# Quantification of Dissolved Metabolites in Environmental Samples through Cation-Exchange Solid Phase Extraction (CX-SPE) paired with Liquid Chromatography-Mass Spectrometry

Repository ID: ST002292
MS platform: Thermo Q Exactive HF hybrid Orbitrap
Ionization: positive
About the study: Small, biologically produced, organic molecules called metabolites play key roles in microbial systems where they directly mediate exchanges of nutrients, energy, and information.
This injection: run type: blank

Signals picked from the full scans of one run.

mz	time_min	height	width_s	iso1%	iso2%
157.097	10.20	2.2e5	4	-	-
143.082	10.20	2.1e5	4	-	-
123.092	10.20	2.1e5	4	-	-
190.109	10.20	2.1e5	4	-	-
71.061	10.20	2.0e5	5	-	-
226.122	10.20	2.0e5	4	-	-
148.087	10.20	2.0e5	4	-	-
146.092	10.20	1.9e5	4	-	-
207.124	10.20	1.9e5	7	-	-
153.077	10.20	1.8e5	4	-	-
198.124	10.20	1.8e5	4	-	-
144.077	10.20	1.8e5	4	-	-
70.066	10.20	1.8e5	4	-	-
89.035	10.20	1.7e5	4	-	-
160.108	10.20	1.7e5	6	-	-
138.066	10.20	1.7e5	4	-	-
69.045	10.20	1.6e5	4	-	-
159.113	10.20	1.6e5	5	-	-
175.098	10.20	1.5e5	4	-	-
155.082	10.20	1.5e5	6	-	-
164.118	10.20	1.5e5	3	-	-
130.047	10.31	8.8e5	11	2	4
130.123	10.59	2.2e5	231	-	-
60.058	10.67	4.7e5	15	-	-
124.039	10.88	4.4e5	12	7	-
117.114	10.91	1.8e5	12	-	-
60.058	11.01	4.9e5	17	-	-
87.056	11.15	1.9e5	72	-	-
60.058	11.33	4.6e5	10	-	-
353.056	11.37	1.9e6	19	10	2
375.037	11.38	3.3e5	22	11	-
117.114	11.38	1.8e5	31	-	-
62.061	11.41	3.5e5	328	3	-
88.076	11.48	1.7e5	278	-	-
60.058	11.59	4.8e5	6	-	-
130.159	11.82	1.8e5	189	-	-
102.092	12.08	1.7e5	137	-	-
60.058	12.18	4.6e5	34	-	-
60.058	12.32	4.5e5	19	-	-
87.092	12.36	2.8e5	5	-	-
